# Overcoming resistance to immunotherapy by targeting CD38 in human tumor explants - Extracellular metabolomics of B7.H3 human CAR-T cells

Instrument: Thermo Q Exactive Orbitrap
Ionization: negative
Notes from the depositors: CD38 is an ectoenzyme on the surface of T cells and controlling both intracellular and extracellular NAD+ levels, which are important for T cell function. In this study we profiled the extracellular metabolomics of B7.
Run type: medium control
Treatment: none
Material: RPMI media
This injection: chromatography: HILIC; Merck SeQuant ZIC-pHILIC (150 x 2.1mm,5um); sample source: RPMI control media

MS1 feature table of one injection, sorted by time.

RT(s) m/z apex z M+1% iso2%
9 166.054 1.6e6 - - -
10 106.041 1.7e6 - - -
10 132.057 8.2e5 - - -
10 163.062 6.4e5 - - -
10 232.924 5.4e5 - - -
10 121.052 5.1e5 - - -
10 148.051 4.9e5 - - -
10 171.067 4.8e5 - - -
10 122.036 3.5e5 - - -
10 133.052 3.3e5 - - -
10 175.062 3.1e5 - - -
10 159.067 3.0e5 - - -
24 132.057 9.8e5 - - -
26 166.054 1.5e6 - - -
39 166.054 1.6e6 - - -
47 132.057 6.3e5 1 8 -
54 95.980 9.8e5 - - -
61 106.041 1.9e6 - - -
61 163.062 7.0e5 - - -
61 121.052 6.7e5 - - -
61 171.067 6.6e5 - - -
61 189.078 3.0e5 - - -
66 132.057 9.2e5 - - -
71 166.054 1.7e6 - - -
77 95.980 9.4e5 - - -
95 286.134 3.8e5 - - -
95 288.139 2.6e5 - - -
96 287.142 2.4e6 2 33 -
97 272.119 2.6e6 2 28 -
97 280.134 2.1e6 2 25 -
97 132.056 1.3e6 - - -
97 171.067 8.6e5 - - -
97 148.051 8.6e5 - - -
97 136.051 7.1e5 - - -
97 122.036 5.5e5 - - -
97 157.052 5.5e5 - - -
97 134.036 5.5e5 - - -
97 133.052 5.4e5 - - -
97 697.293 5.0e5 1 33 -
97 655.422 5.0e5 1 47 -
97 159.067 4.8e5 - - -
97 189.078 4.6e5 - - -
97 147.067 4.2e5 - - -
97 108.020 4.1e5 - - -
97 123.056 4.1e5 - - -
97 202.073 4.0e5 - - -
97 150.067 3.3e5 - - -
97 187.062 3.1e5 - - -
97 915.602 3.1e5 1 76 -
97 82.041 3.0e5 - - -
97 149.047 2.9e5 - - -
97 216.089 2.7e5 - - -
97 121.041 2.6e5 - - -
98 421.226 2.3e6 1 21 -
98 465.289 1.3e6 1 29 -
98 489.277 7.3e5 1 22 -
98 239.148 4.8e5 2 26 -
98 485.281 4.8e5 - - -
98 463.225 4.7e5 - - -
98 479.304 3.7e5 - - -
98 569.244 3.2e5 - - -
98 868.574 2.6e5 1 51 -
98 311.295 2.5e5 - - -
99 274.124 2.6e6 2 27 -
99 485.133 9.8e5 1 29 15
99 499.148 7.6e5 1 21 -
99 547.260 7.2e5 1 30 -
99 671.143 5.6e5 1 21 -
99 258.121 4.3e5 2 40 -
99 255.246 2.9e5 - - -
101 232.924 8.5e5 - - -
101 467.304 6.1e5 1 21 -
101 388.155 5.5e5 1 22 -
101 353.200 5.2e5 - - -
101 281.626 3.8e5 - - -
101 367.215 3.2e5 - - -
101 587.384 3.0e5 2 74 -
101 397.226 3.0e5 - - -
101 177.078 2.5e5 - - -
102 281.248 1.8e6 - - -
102 327.232 1.5e6 1 26 -
102 266.119 1.4e6 2 22 -
102 435.957 1.1e6 - - -
102 323.168 1.0e6 - - -
102 309.174 8.9e5 - - -
102 451.273 6.8e5 1 29 -
102 313.078 5.8e5 - - -
102 222.093 4.2e5 - - -
102 258.103 4.0e5 - - -
102 323.189 3.7e5 - - -
102 395.151 3.7e5 - - -
102 337.145 3.5e5 - - -
102 337.184 3.2e5 - - -
102 820.573 2.7e5 - - -
102 409.166 2.7e5 - - -
102 269.248 2.6e5 - - -
103 374.245 1.3e6 1 22 -
103 279.163 1.0e6 1 18 -
103 280.116 4.8e5 - - -
103 260.108 3.3e5 - - -
104 303.232 1.4e6 1 21 -
104 183.011 8.2e5 - - -
104 279.232 7.9e5 - - -
104 329.248 5.4e5 - - -
104 275.168 5.1e5 - - -
104 301.216 5.0e5 - - -
104 325.147 4.2e5 - - -
104 305.248 4.1e5 - - -
104 686.423 3.2e5 - - -
104 339.163 2.9e5 - - -
104 623.345 2.6e5 - - -
104 255.221 2.6e5 - - -
104 381.135 2.6e5 - - -
105 283.137 1.6e6 1 18 -
105 281.124 1.2e6 - - -
105 283.110 9.7e5 1 23 -
105 259.613 9.2e5 - - -
105 327.164 7.2e5 - - -
105 482.175 4.1e5 - - -
105 351.160 3.7e5 - - -
105 282.251 3.6e5 - - -
105 324.171 3.0e5 - - -
106 309.153 1.8e6 1 21 51
106 132.056 1.4e6 - - -
106 145.052 1.4e6 - - -
106 163.062 1.2e6 - - -
106 121.052 1.1e6 - - -
106 227.201 9.7e5 1 21 -
106 225.133 8.3e5 2 25 -
106 136.051 7.4e5 - - -
106 159.067 6.6e5 - - -
106 118.041 5.5e5 - - -
106 120.056 5.2e5 - - -
106 280.952 5.0e5 - - -
106 162.067 4.1e5 - - -
106 221.085 3.9e5 - - -
106 269.121 3.7e5 - - -
106 345.243 3.7e5 - - -
106 198.078 3.5e5 - - -
106 311.132 3.4e5 - - -
106 297.116 3.3e5 - - -
106 229.082 3.2e5 - - -
106 110.036 2.9e5 - - -
106 230.090 2.9e5 - - -
108 407.164 1.8e6 1 25 -
108 413.197 1.2e6 1 28 -
108 295.137 1.2e6 1 18 48
108 297.243 9.2e5 1 21 -
108 359.222 8.6e5 1 26 -
108 189.104 7.5e5 - - -
108 471.118 7.1e5 1 31 -
108 343.227 6.8e5 1 24 -
108 361.238 6.4e5 1 28 -
108 279.123 6.3e5 - - -
108 280.621 6.2e5 - - -
108 341.179 5.1e5 - - -
108 205.159 3.9e5 - - -
108 337.238 3.6e5 - - -
108 313.148 3.5e5 - - -
108 269.085 2.8e5 - - -
108 283.101 2.8e5 - - -
109 239.059 2.5e6 - - -
109 337.054 1.7e6 1 20 -
109 223.028 1.4e6 - - -
109 481.235 1.3e6 - - -
109 293.645 1.3e6 2 38 -
109 269.211 1.0e6 1 18 -
109 277.144 7.8e5 1 18 -
109 379.215 7.7e5 1 20 -
109 253.217 7.3e5 - - -
109 319.228 5.7e5 - - -
109 271.227 5.4e5 - - -
109 239.129 4.9e5 - - -
109 240.058 4.3e5 - - -
109 255.069 3.6e5 - - -
109 213.186 3.0e5 - - -
109 584.358 2.9e5 - - -
109 299.258 2.7e5 - - -
109 307.137 2.5e5 - - -
110 231.069 9.1e5 - - -
110 329.169 8.7e5 - - -
110 248.079 6.9e5 2 29 -
110 335.222 6.6e5 - - -
110 311.222 4.0e5 - - -
110 401.087 3.9e5 - - -
110 632.361 3.1e5 - - -
110 216.074 3.0e5 - - -
110 295.228 2.6e5 - - -
111 229.053 2.5e6 - - -
111 199.170 2.1e6 - - -
111 257.175 7.0e5 - - -
111 285.043 6.0e5 - - -
111 221.154 4.1e5 - - -
111 459.252 3.9e5 - - -
111 436.255 3.4e5 - - -
112 216.124 1.5e6 1 12 -
112 483.251 6.7e5 - - -
112 604.328 5.3e5 - - -
112 375.218 4.5e5 - - -
112 283.074 4.0e5 - - -
112 294.653 3.9e5 2 38 -
112 630.344 3.3e5 - - -
112 381.080 3.2e5 - - -
112 245.048 2.9e5 - - -
112 373.202 2.7e5 - - -
113 185.154 2.6e6 - - -
113 257.048 1.9e6 - - -
113 457.235 1.9e6 - - -
113 377.233 9.0e5 1 24 -
113 582.341 7.5e5 1 37 -
113 482.294 7.3e5 1 36 -
113 556.326 3.8e5 - - -
113 554.311 3.8e5 - - -
113 482.239 3.7e5 - - -
113 241.055 3.2e5 - - -
113 301.642 3.2e5 - - -
113 351.218 2.9e5 - - -
114 365.117 2.6e6 1 17 -
114 435.251 1.6e6 - - -
114 222.040 1.1e6 - - -
114 433.236 1.1e6 1 16 -
114 353.233 8.6e5 - - -
114 263.005 4.9e5 - - -
114 353.049 4.4e5 - - -
114 290.082 4.4e5 - - -
114 211.134 3.3e5 - - -
116 231.033 2.5e6 - - -
116 181.054 2.0e6 - - -
116 290.996 1.1e6 - - -
116 253.144 4.2e5 - - -
116 371.015 3.5e5 - - -
117 483.168 2.4e6 - - -
117 213.022 2.3e6 - - -
117 149.009 1.8e6 - - -
117 166.040 1.8e6 - - -
117 385.075 1.6e6 - - -
117 167.037 8.6e5 - - -
117 379.249 8.0e5 - - -
117 169.123 7.3e5 - - -
118 645.268 2.4e6 - - -
118 249.032 2.4e6 - - -
118 407.220 1.6e6 - - -
118 329.233 1.4e6 - - -
118 95.980 1.3e6 - - -
118 507.056 1.1e6 - - -
118 131.036 1.0e6 - - -
118 501.215 9.0e5 - - -
118 121.052 9.0e5 - - -
119 631.253 2.2e6 - - -
119 192.033 1.9e6 - - -
119 272.124 1.6e6 - - -
119 149.043 1.5e6 - - -
119 659.283 1.4e6 - - -
119 273.132 9.9e5 - - -
120 83.274 2.3e6 - - -
120 74.246 1.7e6 - - -
120 74.245 1.1e6 - - -
120 369.068 1.0e6 - - -
120 227.038 1.0e6 - - -
120 433.017 8.7e5 - - -
120 74.356 5.4e5 - - -
121 74.005 1.8e6 - - -
121 174.038 1.6e6 - - -
121 705.148 1.2e6 - - -
121 356.077 1.1e6 - - -
121 431.068 1.0e6 - - -
121 185.118 9.7e5 - - -
121 99.986 9.2e5 - - -
121 72.999 8.5e5 - - -
121 151.040 6.5e5 - - -
121 74.356 5.8e5 - - -
121 71.991 4.4e5 - - -
122 228.126 2.7e6 - - -
122 177.092 9.8e5 - - -
122 551.062 8.6e5 - - -
122 72.277 6.0e5 - - -
122 91.740 5.5e5 - - -
124 199.007 2.6e6 - - -
124 192.122 1.0e6 - - -
124 782.408 7.8e5 - - -
124 373.084 7.4e5 - - -
124 80.965 6.1e5 - - -
125 349.086 2.2e6 - - -
125 190.033 1.9e6 - - -
126 177.030 2.7e6 - - -
126 317.041 1.8e6 - - -
126 323.106 1.5e6 - - -
126 287.085 1.4e6 - - -
126 208.043 1.1e6 - - -
126 233.092 1.1e6 - - -
126 141.092 9.7e5 - - -
126 329.648 6.3e5 - - -
127 185.097 2.3e6 1 16 -
127 242.176 1.7e6 - - -
127 521.105 1.4e6 - - -
127 329.094 9.0e5 - - -
127 142.100 7.4e5 - - -
127 615.232 5.8e5 - - -
128 347.243 1.8e6 1 26 -
128 495.126 1.0e6 - - -
128 213.022 7.4e5 - - -
128 209.129 6.1e5 - - -
128 170.073 5.8e5 - - -
128 180.030 4.6e5 - - -
128 207.041 3.3e5 - - -
128 81.046 2.8e5 - - -
129 514.284 2.8e6 - - -
129 107.050 2.3e6 - - -
129 285.062 9.0e5 - - -
129 159.102 8.2e5 - - -
129 242.012 8.1e5 - - -
129 241.073 7.8e5 - - -
129 395.066 6.5e5 - - -
129 319.228 6.3e5 - - -
129 173.118 5.8e5 - - -
129 278.150 4.6e5 - - -
129 228.160 4.1e5 - - -
129 285.206 4.1e5 - - -
129 227.201 3.8e5 - - -
129 207.077 2.6e5 - - -
129 269.139 2.5e5 - - -
130 195.113 2.2e6 1 13 -
130 171.102 2.0e6 1 13 -
130 301.121 1.6e6 - - -
130 319.075 1.3e6 - - -
130 188.006 6.7e5 - - -
130 221.154 6.3e5 - - -
130 190.051 6.2e5 - - -
130 461.142 5.8e5 - - -
130 285.126 5.4e5 - - -
130 183.102 5.3e5 - - -
130 223.108 4.9e5 - - -
130 480.144 4.0e5 - - -
130 247.119 3.9e5 - - -
130 537.099 3.8e5 - - -
130 301.130 3.7e5 - - -
130 234.088 3.4e5 - - -
130 111.045 3.0e5 - - -
130 183.004 3.0e5 - - -
130 283.191 3.0e5 - - -
130 512.268 2.8e5 - - -
130 300.158 2.7e5 - - -
130 196.097 2.6e5 - - -
132 372.156 2.7e6 1 24 -
132 245.104 2.5e6 1 12 -
132 464.301 2.4e6 1 23 -
132 504.147 2.0e6 - - -
132 245.129 1.4e6 - - -
132 247.108 1.3e6 - - -
132 538.131 1.2e6 - - -
132 487.121 1.2e6 - - -
132 174.056 1.1e6 - - -
132 157.087 1.1e6 - - -
132 297.134 1.0e6 - - -
132 215.093 8.8e5 - - -
132 372.100 8.1e5 - - -
132 255.630 7.3e5 - - -
132 186.092 7.3e5 - - -
132 386.208 7.0e5 - - -
132 229.098 6.3e5 - - -
132 145.087 6.2e5 - - -
132 511.102 5.7e5 - - -
132 219.175 5.7e5 - - -
132 127.076 5.4e5 - - -
132 137.072 5.0e5 - - -
132 262.083 4.5e5 - - -
132 232.624 4.3e5 - - -
132 277.083 4.3e5 - - -
132 233.039 4.1e5 - - -
132 381.211 4.1e5 - - -
132 241.084 4.0e5 - - -
132 163.076 3.8e5 - - -
132 264.984 3.8e5 - - -
132 132.033 3.6e5 - - -
132 199.097 3.6e5 - - -
132 246.088 3.6e5 - - -
132 178.027 3.4e5 - - -
132 258.088 3.4e5 - - -
132 215.082 3.3e5 - - -
132 259.083 2.8e5 - - -
132 261.099 2.7e5 - - -
132 247.072 2.7e5 - - -
132 238.127 2.7e5 - - -
133 129.055 2.9e6 - - -
133 152.108 2.0e6 - - -
133 213.124 1.3e6 - - -
133 185.027 1.3e6 - - -
133 175.024 1.2e6 - - -
133 320.088 1.0e6 - - -
133 477.119 7.0e5 - - -
133 231.589 6.3e5 - - -
133 464.185 6.1e5 - - -
133 170.118 5.6e5 - - -
133 203.558 5.4e5 - - -
133 274.083 4.9e5 - - -
133 151.984 4.8e5 - - -
133 154.022 4.6e5 - - -
133 321.072 4.1e5 - - -
133 408.124 4.1e5 - - -
133 236.038 3.7e5 - - -
